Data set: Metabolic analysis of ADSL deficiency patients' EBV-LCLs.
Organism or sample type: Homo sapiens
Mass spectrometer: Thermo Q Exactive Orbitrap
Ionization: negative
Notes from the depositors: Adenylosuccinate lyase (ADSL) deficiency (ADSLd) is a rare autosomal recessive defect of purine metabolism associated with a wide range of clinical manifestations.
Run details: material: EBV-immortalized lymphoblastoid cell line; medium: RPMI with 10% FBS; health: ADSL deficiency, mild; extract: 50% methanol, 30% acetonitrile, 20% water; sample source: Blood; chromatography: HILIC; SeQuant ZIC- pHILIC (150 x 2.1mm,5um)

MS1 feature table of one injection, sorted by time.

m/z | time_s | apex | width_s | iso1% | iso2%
96.982 | 404 | 5.0e4 | 11 | - | -
152.117 | 404 | 4.9e4 | 20 | - | -
197.808 | 405 | 5.1e5 | 5 | - | -
162.839 | 405 | 3.3e5 | 5 | - | -
160.842 | 405 | 3.1e5 | 5 | - | -
75.009 | 405 | 2.9e5 | 18 | - | -
195.811 | 405 | 2.8e5 | 5 | - | -
199.805 | 405 | 2.2e5 | 10 | - | -
386.716 | 405 | 1.3e5 | 31 | - | -
212.839 | 405 | 1.1e5 | 38 | - | -
306.013 | 405 | 1.1e5 | 24 | - | -
444.674 | 405 | 1.0e5 | 21 | - | -
226.109 | 405 | 9.8e4 | 13 | - | -
560.592 | 405 | 7.4e4 | 28 | - | -
500.636 | 405 | 7.3e4 | 16 | - | -
481.886 | 405 | 5.4e4 | 30 | - | -
299.114 | 405 | 5.0e4 | 10 | - | -
98.957 | 405 | 5.0e4 | 25 | - | -
139.076 | 405 | 4.7e4 | 9 | - | -
117.019 | 406 | 4.6e5 | 28 | - | -
188.093 | 406 | 4.3e5 | 26 | - | -
98.974 | 406 | 2.2e5 | 21 | - | -
316.981 | 406 | 1.4e5 | 15 | - | -
185.022 | 406 | 1.1e5 | 9 | - | -
108.902 | 406 | 7.3e4 | 26 | - | -
284.775 | 406 | 6.0e4 | 16 | - | -
150.033 | 406 | 5.7e4 | 13 | - | -
597.804 | 406 | 5.0e4 | 13 | - | -
229.049 | 406 | 5.0e4 | 9 | - | -
160.061 | 406 | 4.9e4 | 10 | - | -
257.104 | 406 | 4.6e4 | 10 | - | -
268.902 | 408 | 2.4e5 | 28 | - | -
239.004 | 408 | 1.5e5 | 19 | - | -
247.061 | 408 | 1.4e5 | 34 | - | -
146.046 | 408 | 1.0e5 | 29 | - | -
137.001 | 408 | 5.0e4 | 16 | - | -
310.130 | 408 | 5.0e4 | 30 | - | -
276.102 | 408 | 4.7e4 | 18 | - | -
248.054 | 409 | 5.7e5 | 31 | - | -
96.922 | 409 | 4.3e5 | 18 | - | -
212.929 | 409 | 3.0e5 | 21 | - | -
366.977 | 409 | 1.2e5 | 28 | - | -
80.975 | 409 | 1.2e5 | 13 | - | -
270.899 | 409 | 1.0e5 | 25 | - | -
96.964 | 409 | 9.5e4 | 19 | - | -
99.926 | 409 | 9.5e4 | 28 | - | -
502.633 | 409 | 8.8e4 | 20 | - | -
234.931 | 409 | 6.3e4 | 11 | - | -
70.946 | 409 | 5.1e4 | 13 | - | -
224.070 | 409 | 4.8e4 | 18 | - | -
154.881 | 410 | 1.6e5 | 23 | - | -
198.954 | 410 | 1.1e5 | 13 | - | -
290.906 | 410 | 9.6e4 | 16 | - | -
178.054 | 410 | 8.6e4 | 21 | - | -
266.983 | 410 | 7.9e4 | 14 | - | -
110.899 | 410 | 6.7e4 | 9 | - | -
72.943 | 410 | 6.5e4 | 14 | - | -
283.155 | 410 | 4.9e4 | 9 | - | -
287.912 | 411 | 4.4e5 | 18 | 16 | 37
364.890 | 411 | 3.7e5 | 15 | 24 | 51
152.884 | 411 | 3.4e5 | 35 | - | -
312.909 | 411 | 2.9e5 | 14 | - | -
310.902 | 411 | 1.6e5 | 13 | - | -
196.065 | 411 | 1.5e5 | 31 | - | -
174.947 | 411 | 1.2e5 | 11 | - | -
205.075 | 411 | 1.1e5 | 16 | - | -
100.971 | 411 | 1.0e5 | 16 | - | -
346.879 | 411 | 9.3e4 | 13 | - | -
132.946 | 411 | 7.7e4 | 11 | - | -
419.934 | 411 | 7.2e4 | 34 | - | -
292.892 | 411 | 7.2e4 | 9 | - | -
162.842 | 411 | 6.1e4 | 13 | - | -
158.046 | 411 | 5.8e4 | 15 | - | -
233.924 | 413 | 2.2e5 | 14 | - | -
406.903 | 413 | 1.5e5 | 13 | - | -
336.899 | 413 | 1.4e5 | 14 | - | -
239.129 | 413 | 1.2e5 | 146 | - | -
314.906 | 413 | 1.1e5 | 15 | - | -
282.085 | 413 | 1.1e5 | 14 | - | -
252.942 | 413 | 1.1e5 | 14 | - | -
311.912 | 413 | 8.7e4 | 9 | - | -
100.004 | 413 | 7.8e4 | 143 | - | -
146.867 | 413 | 7.3e4 | 11 | - | -
201.113 | 413 | 5.3e4 | 34 | - | -
140.976 | 413 | 5.2e4 | 11 | - | -
207.072 | 413 | 4.7e4 | 24 | - | -
330.919 | 414 | 3.0e5 | 14 | 24 | 45
96.960 | 414 | 1.9e5 | 8 | - | -
187.098 | 414 | 1.2e5 | 23 | - | -
329.923 | 414 | 1.1e5 | 9 | - | -
234.922 | 414 | 1.1e5 | 14 | - | -
318.061 | 414 | 1.1e5 | 11 | - | -
128.892 | 414 | 1.0e5 | 8 | - | -
119.947 | 414 | 9.9e4 | 16 | - | -
130.889 | 414 | 9.8e4 | 10 | - | -
504.630 | 414 | 8.6e4 | 8 | - | -
390.887 | 414 | 8.0e4 | 5 | - | -
442.867 | 414 | 6.5e4 | 8 | - | -
212.883 | 414 | 5.8e4 | 11 | - | -
197.093 | 415 | 3.6e5 | 18 | - | -
150.887 | 415 | 3.0e5 | 33 | - | -
276.932 | 415 | 8.3e4 | 9 | - | -
112.999 | 415 | 7.9e4 | 36 | - | -
313.909 | 415 | 7.8e4 | 15 | - | -
258.921 | 415 | 7.6e4 | 9 | - | -
132.030 | 415 | 6.8e4 | 14 | - | -
142.051 | 417 | 2.5e5 | 89 | - | -
131.035 | 417 | 2.1e5 | 98 | - | -
96.973 | 417 | 1.7e5 | 11 | - | -
304.016 | 417 | 1.4e5 | 35 | - | -
102.020 | 417 | 1.3e5 | 24 | - | -
105.019 | 417 | 7.5e4 | 18 | - | -
131.957 | 417 | 7.0e4 | 6 | - | -
75.009 | 418 | 3.0e5 | 311 | - | -
210.842 | 418 | 2.5e5 | 34 | - | -
88.004 | 418 | 1.7e5 | 23 | - | -
158.082 | 418 | 1.4e5 | 23 | - | -
189.077 | 418 | 9.1e4 | 14 | - | -
562.589 | 418 | 6.2e4 | 23 | - | -
172.062 | 418 | 6.1e4 | 9 | - | -
195.811 | 419 | 5.2e5 | 6 | - | -
160.842 | 419 | 4.3e5 | 5 | - | -
162.839 | 419 | 4.2e5 | 5 | - | -
132.954 | 419 | 3.9e5 | 35 | - | -
119.035 | 419 | 1.4e5 | 207 | - | -
363.972 | 419 | 9.2e4 | 33 | - | -
139.015 | 419 | 6.1e4 | 18 | - | -
120.949 | 419 | 6.0e4 | 20 | - | -
247.041 | 419 | 5.8e4 | 9 | - | -
189.041 | 419 | 5.5e4 | 5 | - | -
225.077 | 419 | 4.8e4 | 14 | - | -
200.986 | 419 | 4.7e4 | 21 | - | -
129.056 | 420 | 5.9e5 | 297 | - | -
87.009 | 420 | 4.4e5 | 358 | - | -
199.805 | 420 | 2.7e5 | 5 | - | -
216.036 | 420 | 2.6e5 | 26 | - | -
162.041 | 420 | 2.0e5 | 8 | - | -
245.043 | 420 | 1.7e5 | 20 | - | -
144.067 | 420 | 1.0e5 | 63 | - | -
198.023 | 420 | 8.4e4 | 44 | - | -
147.066 | 420 | 7.1e4 | 15 | - | -
203.093 | 420 | 7.0e4 | 5 | - | -
144.030 | 420 | 6.4e4 | 9 | - | -
125.024 | 420 | 6.1e4 | 137 | - | -
208.098 | 420 | 6.0e4 | 28 | - | -
386.183 | 420 | 5.3e4 | 10 | - | -
411.091 | 420 | 5.2e4 | 9 | - | -
174.829 | 422 | 5.3e5 | 9 | - | -
118.952 | 422 | 1.8e5 | 46 | - | -
176.826 | 422 | 1.7e5 | 8 | - | -
239.093 | 422 | 7.1e4 | 19 | - | -
250.835 | 422 | 6.7e4 | 5 | - | -
132.921 | 422 | 6.6e4 | 6 | - | -
111.009 | 422 | 5.8e4 | 21 | - | -
242.062 | 422 | 5.7e4 | 13 | - | -
256.851 | 422 | 5.0e4 | 5 | - | -
198.892 | 423 | 1.0e5 | 6 | - | -
96.960 | 423 | 9.1e4 | 14 | - | -
224.013 | 423 | 7.7e4 | 9 | - | -
176.843 | 423 | 6.9e4 | 11 | - | -
175.826 | 423 | 6.7e4 | 10 | - | -
200.889 | 423 | 6.6e4 | 5 | - | -
178.843 | 423 | 4.9e4 | 23 | - | -
123.902 | 424 | 5.9e5 | 6 | - | -
115.040 | 424 | 5.8e5 | 367 | - | -
216.781 | 424 | 8.4e4 | 8 | - | -
214.783 | 424 | 8.3e4 | 8 | - | -
286.891 | 424 | 7.8e4 | 10 | - | -
158.944 | 424 | 6.1e4 | 11 | - | -
140.934 | 424 | 5.1e4 | 8 | - | -
180.926 | 425 | 1.9e5 | 10 | - | -
246.898 | 425 | 1.5e5 | 8 | - | -
213.784 | 425 | 1.3e5 | 8 | - | -
215.782 | 425 | 9.3e4 | 6 | - | -
211.786 | 425 | 7.4e4 | 6 | - | -
183.103 | 425 | 6.2e4 | 117 | - | -
182.923 | 425 | 5.5e4 | 10 | - | -
94.978 | 425 | 5.0e4 | 13 | - | -
168.078 | 425 | 5.0e4 | 11 | - | -
141.019 | 425 | 4.9e4 | 18 | - | -
85.004 | 427 | 1.2e5 | 161 | - | -
213.150 | 427 | 4.9e4 | 113 | - | -
283.069 | 427 | 4.6e4 | 21 | - | -
118.005 | 428 | 6.4e4 | 60 | - | -
230.986 | 428 | 5.8e4 | 67 | - | -
200.174 | 428 | 4.9e4 | 11 | - | -
154.037 | 429 | 6.1e4 | 126 | - | -
243.062 | 430 | 8.4e4 | 20 | - | -
94.992 | 430 | 4.5e4 | 18 | - | -
219.207 | 432 | 7.3e4 | 8 | - | -
130.931 | 433 | 1.3e5 | 117 | - | -
110.000 | 433 | 1.1e5 | 83 | - | -
264.161 | 433 | 6.6e4 | 47 | - | -
181.087 | 433 | 5.6e4 | 48 | - | -
193.051 | 433 | 5.4e4 | 13 | - | -
125.900 | 434 | 4.9e5 | 13 | - | -
76.970 | 434 | 3.0e5 | 38 | - | -
221.800 | 434 | 1.2e5 | 50 | - | -
114.936 | 434 | 1.1e5 | 10 | - | -
225.796 | 434 | 9.7e4 | 47 | - | -
